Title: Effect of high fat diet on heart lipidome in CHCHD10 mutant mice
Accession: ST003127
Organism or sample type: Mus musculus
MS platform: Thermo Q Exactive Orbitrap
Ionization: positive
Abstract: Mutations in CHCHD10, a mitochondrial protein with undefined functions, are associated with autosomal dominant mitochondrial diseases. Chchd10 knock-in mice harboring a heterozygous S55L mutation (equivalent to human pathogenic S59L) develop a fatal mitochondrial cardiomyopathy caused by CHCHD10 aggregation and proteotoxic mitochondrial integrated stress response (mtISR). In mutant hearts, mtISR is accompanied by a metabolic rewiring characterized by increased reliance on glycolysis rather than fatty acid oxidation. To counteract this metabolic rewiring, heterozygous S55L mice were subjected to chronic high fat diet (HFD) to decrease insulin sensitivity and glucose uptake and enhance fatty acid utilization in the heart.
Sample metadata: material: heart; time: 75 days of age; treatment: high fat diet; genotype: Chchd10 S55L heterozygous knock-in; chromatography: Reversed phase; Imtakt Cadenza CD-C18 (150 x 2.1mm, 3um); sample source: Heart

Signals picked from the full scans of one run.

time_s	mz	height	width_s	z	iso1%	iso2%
1270	874.7336	3.2e5	9	-	-	-
1270	922.6556	3.0e5	12	-	-	-
1270	707.7025	2.9e5	8	-	-	-
1270	1171.1404	2.7e5	5	-	-	-
1271	810.6815	3.3e6	9	1	49	-
1271	387.2890	1.5e6	9	1	31	-
1271	800.6534	6.6e5	14	-	-	-
1272	827.6992	5.0e6	14	1	54	17
1272	830.6622	2.1e6	17	1	50	-
1272	804.6468	1.5e6	11	1	49	-
1272	849.6811	7.6e5	9	1	56	-
1272	699.5956	3.4e5	22	1	46	-
1273	839.6823	4.9e5	14	1	28	-
1273	703.5471	2.9e5	18	-	-	-
1274	811.6629	2.4e6	8	1	53	-
1274	568.5659	7.5e5	8	-	-	-
1274	880.6770	4.8e5	8	1	49	-
1276	833.7092	4.1e6	11	1	60	16
1276	766.6547	3.5e6	9	1	53	14
1276	822.6219	2.0e6	7	1	56	-
1276	774.6372	1.3e6	9	1	50	-
1276	855.6922	7.2e5	9	1	54	-
1276	698.5926	7.2e5	19	-	-	-
1276	604.6022	6.7e5	8	-	-	-
1276	822.6716	6.5e5	11	-	-	-
1276	553.3895	4.8e5	26	-	-	-
1276	858.6365	4.6e5	8	1	61	58
1276	881.6251	3.1e5	7	-	-	-
1277	839.6386	2.4e6	8	1	53	19
1277	908.6428	1.6e6	7	1	46	-
1277	891.6556	6.2e5	8	1	55	-
1277	728.5971	5.9e5	19	1	45	-
1277	824.1669	4.4e5	6	-	-	-
1277	622.6131	4.3e5	8	-	-	-
1278	878.6991	1.1e6	12	1	53	-
1278	719.5580	7.0e5	15	1	59	-
1279	714.6028	2.6e6	11	1	46	18
1279	607.4697	2.2e6	9	1	40	-
1279	628.5375	1.2e6	9	-	-	-
1279	704.6173	7.0e5	9	1	67	-
1279	1160.0012	6.2e5	8	1	84	41
1279	656.6178	3.2e5	7	-	-	-
1279	718.6344	2.9e5	7	-	-	-
1279	754.6539	2.8e5	15	1	77	-
1279	676.4724	2.8e5	10	-	-	-
1280	1186.0175	2.8e6	10	1	83	40
1280	361.2733	1.6e6	10	1	30	-
1280	569.5140	8.8e5	8	1	50	-
1280	654.6024	7.1e5	11	1	49	-
1280	752.5043	4.3e5	11	-	-	-
1280	269.2260	3.8e5	7	-	-	-
1280	920.7067	3.7e5	8	-	-	-
1280	626.2347	3.2e5	25	-	-	-
1280	605.6062	2.7e5	8	-	-	-
1281	672.5914	1.3e6	8	1	49	-
1281	832.6186	1.1e6	12	1	48	-
1281	287.2365	6.3e5	8	-	-	-
1281	625.5164	4.3e5	8	-	-	-
1281	1167.7803	4.2e5	8	1	46	-
1281	515.4124	2.8e5	17	-	-	-
1283	808.6200	5.4e6	10	1	46	-
1283	693.5422	4.0e6	11	1	42	-
1283	646.5759	4.0e6	8	1	49	12
1283	912.7061	2.8e6	10	1	72	22
1283	651.5313	2.6e6	8	1	47	-
1283	671.5596	9.3e5	10	1	55	-
1283	677.5471	6.0e5	8	-	-	-
1283	829.6889	4.3e5	8	-	-	-
1283	666.5813	3.9e5	7	-	-	-
1283	800.6723	3.6e5	13	-	-	-
1283	570.4574	3.2e5	8	-	-	-
1283	679.4812	3.1e5	7	-	-	-
1283	675.4687	3.1e5	8	-	-	-
1284	655.5653	1.7e6	8	1	45	17
1284	725.3960	1.6e6	8	1	36	-
1284	856.6776	1.4e6	8	1	62	18
1284	830.6027	1.2e6	11	1	50	-
1284	918.6971	8.9e5	8	1	51	-
1284	853.6866	7.8e5	10	-	-	-
1284	895.6795	7.1e5	10	1	64	-
1284	917.6620	6.6e5	10	-	-	-
1284	798.6346	5.7e5	7	1	62	-
1284	712.6082	5.2e5	22	1	50	-
1284	620.5603	5.1e5	11	-	-	-
1284	265.2522	4.1e5	8	-	-	-
1284	712.5172	3.5e5	13	-	-	-
1284	746.3250	2.9e5	5	-	-	-
1285	766.5792	4.9e5	59	-	-	-
1285	1189.7609	3.9e5	8	-	-	-
1285	705.4964	3.3e5	9	-	-	-
1286	702.4884	1.0e6	12	1	42	-
1286	701.4852	3.4e5	13	-	-	-
1287	711.5141	6.9e5	15	-	-	-
1289	365.3048	1.6e6	9	1	21	-
1289	644.5569	8.9e5	8	-	-	-
1290	746.6073	4.5e6	8	1	56	14
1290	728.5043	1.1e6	17	1	51	-
1290	646.5377	6.9e5	9	-	-	-
1290	1070.3269	4.0e5	8	1	82	71
1291	647.5594	3.0e6	8	1	45	7
1291	685.5168	3.0e6	8	1	47	16
1291	810.6366	2.4e6	9	1	52	14
1291	746.6413	1.3e6	12	1	52	-
1291	680.6185	1.2e6	18	1	55	-
1291	996.7310	7.3e5	11	1	73	-
1291	854.6978	6.9e5	12	1	63	-
1291	751.5618	6.3e5	14	-	-	-
1291	1193.7965	5.9e5	15	1	79	20
1291	772.6561	4.6e5	9	-	-	-
1291	754.5199	4.6e5	7	-	-	-
1291	707.6380	3.7e5	5	1	62	-
1291	767.5387	2.7e5	7	-	-	-
1292	695.7015	3.4e6	9	1	47	16
1292	632.5379	3.4e6	9	1	46	15
1292	681.6858	3.1e6	9	1	43	13
1292	684.5696	2.1e6	11	1	51	-
1292	747.7329	1.8e6	9	1	58	-
1292	1188.1561	1.6e6	7	1	99	40
1292	367.3204	1.5e6	9	1	27	-
1292	974.7500	1.4e6	8	1	53	24
1292	834.6367	8.4e5	9	1	28	-
1292	264.2682	5.5e5	9	-	-	-
1292	552.5713	5.4e5	8	-	-	-
1292	704.6653	5.0e5	13	-	-	-
1292	719.7025	4.5e5	9	-	-	-
1292	706.6334	4.1e5	11	-	-	-
1293	638.6157	2.2e6	11	1	36	-
1293	558.5608	1.7e6	9	1	42	-
1293	652.6341	1.4e6	8	1	45	-
1293	733.7171	1.4e6	11	1	50	18
1293	667.6678	8.6e5	9	1	53	-
1293	690.6488	8.4e5	13	1	56	-
1293	829.6862	6.3e5	7	-	-	-
1293	263.2366	4.6e5	11	-	-	-
1293	610.5916	4.6e5	7	1	45	-
1293	694.6334	3.2e5	15	-	-	-
1294	622.5769	8.4e5	8	1	40	-
1294	578.6587	7.3e5	12	1	54	-
1294	701.5413	2.7e5	11	-	-	-
1296	758.6049	5.5e6	10	1	45	-
1296	579.5349	1.6e6	9	1	53	-
1296	1052.7886	9.9e5	8	1	60	32
1296	561.5243	9.7e5	9	1	53	-
1296	601.5172	9.7e5	10	1	42	-
1296	606.5526	8.5e5	9	-	-	-
1296	861.6749	3.1e5	22	-	-	-
1296	720.7042	2.7e5	8	-	-	-
1297	732.5895	4.6e6	8	1	46	-
1297	714.6036	1.2e6	9	1	45	-
1297	584.5768	8.8e5	9	1	47	-
1297	726.6239	6.8e5	15	1	67	-
1297	840.6437	5.5e5	12	1	57	-
1297	786.6802	4.6e5	7	-	-	-
1297	719.5597	3.5e5	6	-	-	-
1297	262.2526	3.2e5	8	-	-	-
1297	1057.7439	3.0e5	11	-	-	-
1298	658.5530	3.4e6	9	1	40	14
1298	841.7150	3.0e6	11	1	52	16
1298	721.7174	2.7e6	9	1	58	14
1298	707.7018	2.5e6	9	1	50	-
1298	664.6321	1.8e6	11	1	52	-
1298	678.6504	1.3e6	9	1	57	-
1298	754.5713	1.1e6	11	1	42	-
1298	693.6860	8.5e5	9	1	42	-
1298	752.6394	5.5e5	16	1	74	-
1298	866.6607	5.4e5	14	1	74	38
1298	596.5618	4.3e5	19	-	-	-
1298	847.7252	3.1e5	11	-	-	-
1299	803.6995	3.2e6	9	1	48	12
1299	894.6936	2.9e6	9	1	54	27
1299	693.5425	2.4e6	11	1	45	-
1299	830.7071	1.1e6	9	1	63	21
1299	874.6531	8.1e5	13	1	51	49
1299	774.6353	6.3e5	9	1	58	-
1299	575.5032	3.9e5	15	-	-	-
1299	863.6965	3.6e5	12	-	-	-
1300	820.6637	3.2e6	11	1	42	14
1300	798.6814	3.0e6	9	1	49	15
1300	852.6872	8.8e5	11	1	50	-
1300	780.6691	8.5e5	9	1	63	-
1300	709.5159	7.0e5	9	1	42	-
1300	1026.7731	6.8e5	11	1	57	-
1301	905.6692	7.7e5	11	1	58	-
1301	768.6281	5.7e5	9	1	68	-
1301	734.5999	4.5e5	14	-	-	-
1303	853.6545	3.5e6	9	1	48	23
1303	784.6207	9.5e5	19	1	52	-
1303	838.1827	9.3e5	8	1	20	-
1303	895.6400	4.5e5	12	1	73	55
1303	914.6162	3.5e5	9	1	43	-
1303	1024.7654	3.2e5	8	1	83	-
1303	743.7044	2.7e5	8	-	-	-
1304	760.6204	2.7e6	9	1	46	10
1304	922.6591	2.1e6	12	1	52	15
1304	391.2839	8.7e5	189	-	-	-
1304	783.6076	4.3e5	11	-	-	-
1305	870.6939	5.5e6	10	1	62	17
1305	685.5165	2.2e6	8	1	45	-
1305	647.5596	2.2e6	9	1	42	11
1305	740.6414	1.2e6	12	1	53	-
